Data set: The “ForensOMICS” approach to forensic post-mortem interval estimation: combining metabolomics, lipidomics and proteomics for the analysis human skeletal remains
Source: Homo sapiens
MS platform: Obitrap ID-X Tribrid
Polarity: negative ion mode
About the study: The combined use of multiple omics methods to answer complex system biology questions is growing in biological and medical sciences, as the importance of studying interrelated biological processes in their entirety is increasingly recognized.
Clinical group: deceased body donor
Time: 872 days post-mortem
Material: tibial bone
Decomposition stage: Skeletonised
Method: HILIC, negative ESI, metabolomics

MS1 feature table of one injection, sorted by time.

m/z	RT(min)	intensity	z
883.620	9.05	6.0e4	1
695.592	9.05	5.7e4	-
640.542	9.05	5.2e4	-
1029.600	9.06	1.6e5	1
957.601	9.06	9.4e4	1
769.620	9.06	4.9e4	1
889.614	9.07	1.8e5	1
1036.621	9.07	1.2e5	-
1097.588	9.07	1.1e5	-
1103.605	9.07	9.3e4	1
734.555	9.07	6.7e4	-
667.561	9.07	5.6e4	-
735.549	9.07	4.7e4	-
668.572	9.07	4.2e4	1
727.626	9.07	3.9e4	-
883.687	9.08	8.4e4	-
1025.589	9.08	5.0e4	-
1093.576	9.08	4.7e4	-
1018.735	9.10	8.8e4	1
700.607	9.12	4.7e4	1
1060.709	9.14	4.6e4	-
992.722	9.14	1.8e5	1
529.460	9.14	1.0e5	1
634.518	9.15	3.9e4	1
412.121	9.20	5.1e4	-
716.594	9.20	5.0e4	-
844.639	9.20	2.7e5	1
871.687	9.20	1.8e5	-
990.644	9.20	5.6e4	-
922.656	9.21	1.4e5	1
1036.747	9.21	9.8e4	1
726.623	9.21	7.8e4	-
727.585	9.21	6.4e4	1
840.470	9.21	5.0e4	1
626.570	9.21	4.4e4	1
696.612	9.22	9.5e4	1
720.408	9.22	6.7e4	-
927.673	9.24	1.3e5	1
686.583	9.24	7.8e4	-
1072.708	9.24	7.2e4	1
789.474	9.24	4.7e4	-
896.641	9.25	2.2e5	1
588.895	9.25	7.5e4	-
964.629	9.26	6.7e4	1
703.597	9.27	7.3e4	1
969.644	9.27	4.6e4	1
612.547	9.28	1.4e5	1
901.658	9.28	1.2e5	1
861.747	9.31	6.7e4	1
674.490	9.31	6.6e4	-
672.491	9.31	6.2e4	-
704.547	9.31	4.8e4	1
677.581	9.32	1.4e5	1
872.690	9.32	1.1e5	1
756.579	9.32	6.9e4	1
827.582	9.32	5.2e4	1
748.560	9.32	4.9e4	-
592.562	9.32	4.7e4	-
831.705	9.33	2.6e5	1
729.613	9.33	1.9e5	1
784.610	9.33	8.5e4	-
644.593	9.33	7.7e4	-
674.607	9.33	7.2e4	1
724.522	9.33	6.7e4	1
877.699	9.33	4.8e4	-
993.694	9.34	1.0e5	1
700.606	9.34	5.7e4	1
672.568	9.34	4.3e4	-
1180.789	9.35	1.3e5	1
893.697	9.35	9.5e4	1
927.716	9.35	7.3e4	-
650.571	9.36	5.4e4	1
670.596	9.36	4.8e4	-
844.773	9.36	4.1e4	-
975.629	9.37	7.1e4	-
987.680	9.37	5.1e4	-
782.568	9.37	4.2e4	-
1043.616	9.37	4.9e4	1
1111.603	9.37	4.0e4	-
778.563	9.38	2.7e5	1
835.645	9.38	4.9e4	-
1169.948	9.38	4.6e4	1
903.630	9.38	4.3e4	-
981.646	9.39	1.5e5	1
703.596	9.39	1.4e5	1
1049.633	9.39	7.7e4	1
700.505	9.39	5.8e4	1
698.506	9.39	4.9e4	1
730.563	9.39	4.9e4	-
976.632	9.39	4.1e4	-
618.578	9.39	3.9e4	1
764.453	9.41	5.7e4	-
883.736	9.41	5.7e4	1
744.633	9.43	9.0e4	1
841.564	9.43	5.8e4	1
875.683	9.43	4.0e4	-
712.836	9.44	5.2e4	-
527.290	9.44	4.8e4	-
708.824	9.44	3.8e4	-
572.849	9.45	7.2e4	-
578.866	9.45	4.6e4	-
524.037	9.45	4.4e4	-
830.669	9.47	7.4e4	-
760.524	9.48	5.0e4	-
1044.753	9.48	5.0e4	1
780.823	9.48	3.9e4	-
1061.682	9.49	5.5e4	-
356.922	9.49	5.2e4	-
520.908	9.50	1.2e5	-
727.585	9.50	4.2e4	1
926.711	9.51	1.9e5	-
808.623	9.52	1.2e5	-
874.696	9.52	1.1e5	1
778.615	9.52	6.8e4	1
740.638	9.52	5.9e4	1
630.557	9.53	2.3e5	1
657.576	9.53	1.2e5	1
1148.695	9.53	7.9e4	1
1076.695	9.53	7.6e4	1
919.597	9.53	6.6e4	1
1035.727	9.53	5.4e4	1
878.553	9.53	5.3e4	-
1056.667	9.53	4.3e4	-
1154.710	9.54	1.8e5	1
727.618	9.54	1.4e5	1
972.729	9.54	1.0e5	1
1144.681	9.54	4.5e4	1
832.641	9.55	1.4e5	-
911.668	9.55	6.7e4	-
824.610	9.55	5.3e4	-
877.551	9.56	6.5e4	-
745.595	9.56	4.3e4	-
674.583	9.57	1.2e5	1
698.584	9.57	9.5e4	1
910.657	9.57	6.7e4	-
566.833	9.57	4.5e4	-
684.612	9.58	2.0e5	1
746.590	9.58	1.6e5	1
792.578	9.58	1.3e5	1
708.611	9.58	1.2e5	-
840.563	9.58	9.0e4	-
637.587	9.58	8.8e4	1
847.686	9.58	6.6e4	1
811.679	9.58	6.4e4	1
717.613	9.58	5.9e4	-
744.580	9.58	4.2e4	-
712.523	9.58	3.9e4	1
720.556	9.59	7.4e4	1
660.591	9.60	4.0e4	-
682.590	9.61	1.8e5	-
885.703	9.61	1.6e5	1
650.866	9.61	9.8e4	-
672.571	9.61	8.0e4	1
861.749	9.62	6.8e4	1
767.568	9.62	6.1e4	-
640.837	9.62	4.8e4	-
766.574	9.63	1.1e5	-
694.588	9.63	6.5e4	-
714.623	9.63	5.0e4	1
720.571	9.64	1.1e5	1
704.617	9.64	9.1e4	1
634.576	9.66	5.5e4	1
1012.650	9.66	4.3e4	-
730.525	9.67	2.1e5	1
799.663	9.67	1.9e5	-
973.665	9.67	1.2e5	1
837.694	9.67	9.2e4	1
911.653	9.67	5.0e4	-
852.603	9.67	3.9e4	-
1063.648	9.68	2.3e5	1
1041.654	9.68	4.5e4	1
917.646	9.69	1.9e5	1
640.586	9.69	1.9e5	1
1057.631	9.69	1.8e5	1
985.633	9.69	1.3e5	1
1131.636	9.69	1.2e5	1
872.679	9.69	1.1e5	1
876.677	9.69	9.1e4	-
1193.606	9.69	7.9e4	1
1121.607	9.69	4.6e4	1
1125.618	9.70	1.1e5	1
1053.620	9.70	7.1e4	1
800.668	9.71	1.0e5	1
944.662	9.71	5.2e4	-
1065.656	9.71	4.4e4	-
987.633	9.71	6.1e4	1
714.415	9.71	4.1e4	-
1020.752	9.72	1.3e5	1
729.544	9.72	1.0e5	1
771.636	9.72	6.0e4	1
674.607	9.72	4.1e4	-
813.694	9.75	9.3e4	1
713.413	9.75	6.5e4	-
683.504	9.76	4.4e4	-
439.282	9.77	1.0e5	-
728.639	9.77	7.7e4	1
648.591	9.77	6.2e4	1
799.592	9.77	3.9e4	-
911.677	9.78	4.8e4	-
910.679	9.78	4.0e4	-
